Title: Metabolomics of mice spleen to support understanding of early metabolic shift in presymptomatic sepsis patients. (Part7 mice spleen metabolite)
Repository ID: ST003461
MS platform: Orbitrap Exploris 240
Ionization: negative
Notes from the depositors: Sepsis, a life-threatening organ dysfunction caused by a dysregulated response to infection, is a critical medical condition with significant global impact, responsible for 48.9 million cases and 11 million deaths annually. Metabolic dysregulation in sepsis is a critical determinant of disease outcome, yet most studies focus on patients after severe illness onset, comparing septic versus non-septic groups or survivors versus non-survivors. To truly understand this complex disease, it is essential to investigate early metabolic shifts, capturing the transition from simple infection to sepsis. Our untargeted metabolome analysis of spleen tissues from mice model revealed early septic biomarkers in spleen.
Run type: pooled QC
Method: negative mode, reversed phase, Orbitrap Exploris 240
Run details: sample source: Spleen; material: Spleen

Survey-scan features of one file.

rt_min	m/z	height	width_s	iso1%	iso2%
5.41	248.887	8.2e4	6	-	-
5.41	681.862	7.9e4	3	66	-
5.41	182.897	7.6e4	9	-	-
5.41	123.902	6.9e4	5	-	-
5.41	153.900	6.8e4	8	-	-
5.41	197.890	6.7e4	8	-	-
5.41	373.220	6.0e4	3	-	-
5.42	215.869	3.6e5	5	-	-
5.42	125.873	3.3e5	5	-	-
5.42	221.947	3.0e5	27	-	-
5.42	229.874	2.4e5	9	-	-
5.42	127.870	2.2e5	4	-	-
5.42	137.899	2.0e5	5	-	-
5.42	183.848	1.5e5	8	-	-
5.42	219.845	1.4e5	4	-	-
5.42	211.918	1.4e5	5	-	-
5.42	187.861	1.4e5	7	-	-
5.42	221.843	9.3e4	4	-	-
5.42	231.871	9.2e4	5	-	-
5.42	205.840	9.1e4	4	-	-
5.42	207.837	8.4e4	5	-	-
5.42	167.928	8.4e4	5	-	-
5.42	238.858	8.2e4	5	-	-
5.42	193.877	7.9e4	8	-	-
5.42	258.916	7.1e4	9	-	-
5.42	170.833	6.4e4	8	-	-
5.42	320.886	5.8e4	11	-	-
5.43	400.013	4.5e5	3	12	28
5.43	410.042	3.7e5	3	15	-
5.43	226.120	2.5e5	3	-	-
5.43	343.235	2.0e5	3	-	-
5.43	459.930	1.5e5	2	32	-
5.43	469.959	1.4e5	2	-	-
5.43	221.093	1.2e5	3	-	-
5.43	479.988	1.2e5	2	-	-
5.43	470.237	1.1e5	3	-	-
5.43	294.123	1.1e5	3	-	-
5.43	365.044	8.8e4	3	-	-
5.43	379.112	8.7e4	3	-	-
5.43	257.914	8.4e4	9	-	-
5.43	372.139	7.4e4	2	-	-
5.43	434.990	6.8e4	3	-	-
5.43	355.015	5.9e4	3	-	-
5.43	304.152	5.8e4	3	-	-
5.44	581.270	2.4e5	3	30	-
5.44	233.097	2.2e5	3	-	-
5.44	696.296	1.5e5	3	-	-
5.44	357.961	9.9e4	3	-	-
5.44	932.460	9.1e4	3	39	-
5.44	391.235	7.1e4	3	-	-
5.44	321.985	6.5e4	3	-	-
5.44	359.958	6.4e4	3	-	-
5.45	443.263	4.1e5	3	-	-
5.45	384.988	3.8e5	3	14	34
5.45	479.239	3.7e5	3	-	-
5.45	489.268	3.7e5	3	26	-
5.45	286.071	3.0e5	3	-	-
5.45	341.085	2.9e5	3	-	-
5.45	364.088	2.0e5	3	-	-
5.45	374.960	1.9e5	3	-	-
5.45	506.258	1.9e5	3	-	-
5.45	481.236	1.5e5	2	-	-
5.45	381.155	1.4e5	3	-	-
5.45	274.141	1.2e5	3	-	-
5.45	376.956	1.1e5	3	-	-
5.45	745.375	1.1e5	3	-	-
5.45	459.171	7.6e4	3	-	-
5.47	316.188	4.3e5	4	16	-
5.47	245.114	3.2e5	3	-	-
5.47	450.149	2.5e5	3	-	-
5.47	379.023	2.3e5	3	18	29
5.47	378.016	2.2e5	3	-	-
5.47	403.964	1.5e5	3	-	-
5.47	367.987	1.2e5	3	-	-
5.47	258.146	1.2e5	3	-	-
5.47	718.380	1.2e5	3	-	-
5.47	357.214	9.4e4	3	-	-
5.47	405.961	8.7e4	3	-	-
5.47	481.079	8.0e4	3	-	-
5.47	673.353	7.9e4	3	-	-
5.47	471.050	7.5e4	3	-	-
5.47	347.086	7.1e4	3	-	-
5.47	430.180	7.1e4	3	-	-
5.47	461.022	6.5e4	3	-	-
5.47	368.994	6.1e4	4	-	-
5.47	478.948	5.8e4	3	-	-
5.47	413.993	5.6e4	3	-	-
5.48	213.088	3.9e5	3	-	-
5.48	359.183	2.0e5	3	-	-
5.48	390.037	6.9e4	3	-	-
5.49	160.842	4.5e5	27	4	104
5.49	164.836	1.7e5	27	-	-
5.49	189.858	9.1e4	7	-	-
5.49	338.184	7.1e4	3	-	-
5.49	192.993	6.8e4	9	-	-
5.49	163.929	6.2e4	9	-	-
5.50	400.169	2.2e5	3	-	-
5.50	307.016	1.3e5	2	-	-
5.50	340.128	1.3e5	2	-	-
5.50	681.296	1.1e5	2	-	-
5.50	416.252	1.0e5	3	-	-
5.50	363.050	7.5e4	4	-	-
5.51	308.024	3.7e5	3	-	-
5.51	352.100	2.0e5	3	-	-
5.51	272.125	1.8e5	3	-	-
5.51	475.983	1.2e5	3	-	-
5.51	299.992	1.1e5	3	-	-
5.51	776.359	9.3e4	3	-	-
5.51	273.055	9.3e4	3	-	-
5.51	706.907	8.8e4	3	-	-
5.51	310.020	7.4e4	3	-	-
5.51	265.083	7.3e4	3	-	-
5.51	199.007	7.0e4	9	-	-
5.51	505.098	6.5e4	3	-	-
5.52	640.253	3.8e5	3	-	-
5.52	371.109	2.2e5	2	-	-
5.52	503.101	1.8e5	3	-	-
5.52	297.995	1.8e5	3	-	-
5.52	461.220	1.7e5	3	-	-
5.52	638.363	1.1e5	3	79	-
5.52	463.983	1.0e5	3	-	-
5.52	443.161	1.0e5	3	-	-
5.52	467.124	9.8e4	3	-	-
5.52	154.089	9.5e4	3	-	-
5.52	331.115	9.3e4	3	-	-
5.52	455.215	8.8e4	4	-	-
5.52	394.162	8.4e4	3	-	-
5.52	359.055	7.9e4	3	-	-
5.52	511.134	7.4e4	3	-	-
5.52	360.178	6.9e4	3	-	-
5.52	316.057	6.3e4	3	-	-
5.52	180.034	5.9e4	7	-	-
5.52	266.083	5.6e4	3	-	-
5.52	398.086	5.5e4	4	-	-
5.53	357.052	4.6e5	3	-	-
5.53	536.085	3.2e5	3	28	-
5.53	125.036	3.1e5	3	-	-
5.53	572.062	2.2e5	3	-	-
5.53	329.057	2.1e5	3	-	-
5.53	267.080	2.0e5	4	-	-
5.53	162.982	1.7e5	5	-	-
5.53	399.083	1.6e5	4	-	-
5.53	405.073	1.2e5	4	-	-
5.53	242.080	1.2e5	3	-	-
5.53	171.116	1.1e5	3	-	-
5.53	486.938	1.1e5	3	-	-
5.53	300.066	1.0e5	4	-	-
5.53	384.010	1.0e5	3	-	-
5.53	110.976	9.6e4	5	-	-
5.53	151.051	9.5e4	3	-	-
5.53	130.944	9.5e4	5	-	-
5.53	357.226	8.6e4	3	-	-
5.53	341.008	8.5e4	3	-	-
5.53	553.137	7.9e4	3	-	-
5.53	331.053	6.7e4	3	-	-
5.53	407.194	6.6e4	4	-	-
5.53	401.925	6.3e4	3	-	-
5.53	403.922	5.9e4	3	-	-
5.53	512.123	5.4e4	3	-	-
5.54	365.948	4.5e5	4	12	71
5.54	377.974	3.1e5	4	10	-
5.54	574.058	7.6e4	3	-	-
5.54	435.987	7.3e4	3	-	-
5.55	482.124	2.6e5	3	28	-
5.55	437.125	2.5e5	3	-	-
5.55	332.183	8.6e4	3	-	-
5.55	301.152	8.3e4	3	-	-
5.55	401.215	7.3e4	3	-	-
5.55	453.170	7.2e4	3	-	-
5.56	371.266	2.9e5	3	-	-
5.56	601.197	2.3e5	2	31	-
5.56	375.225	2.3e5	3	-	-
5.56	274.141	2.2e5	3	-	-
5.56	329.220	2.0e5	3	-	-
5.56	213.124	1.8e5	23	-	-
5.56	232.059	1.2e5	3	-	-
5.56	185.947	9.5e4	3	-	-
5.56	845.994	6.1e4	3	-	-
5.57	384.078	4.4e5	3	22	-
5.57	289.945	4.3e5	3	-	-
5.57	351.005	3.8e5	3	-	-
5.57	147.045	3.6e5	3	-	-
5.57	810.339	2.6e5	3	37	-
5.57	467.933	2.6e5	3	33	-
5.57	291.942	2.6e5	3	-	-
5.57	418.039	2.5e5	3	-	-
5.57	302.172	2.5e5	3	-	-
5.57	232.931	2.2e5	4	-	-
5.57	583.118	2.2e5	3	55	29
5.57	426.073	2.1e5	3	-	-
5.57	497.063	2.1e5	3	-	-
5.57	365.196	2.0e5	3	-	-
5.57	318.167	1.6e5	5	-	-
5.57	421.044	1.6e5	3	-	-
5.57	188.941	1.6e5	5	-	-
5.57	318.010	1.5e5	3	-	-
5.57	452.228	1.2e5	3	-	-
5.57	427.078	1.1e5	3	-	-
5.57	575.006	1.0e5	3	-	-
5.57	157.931	9.8e4	3	-	-
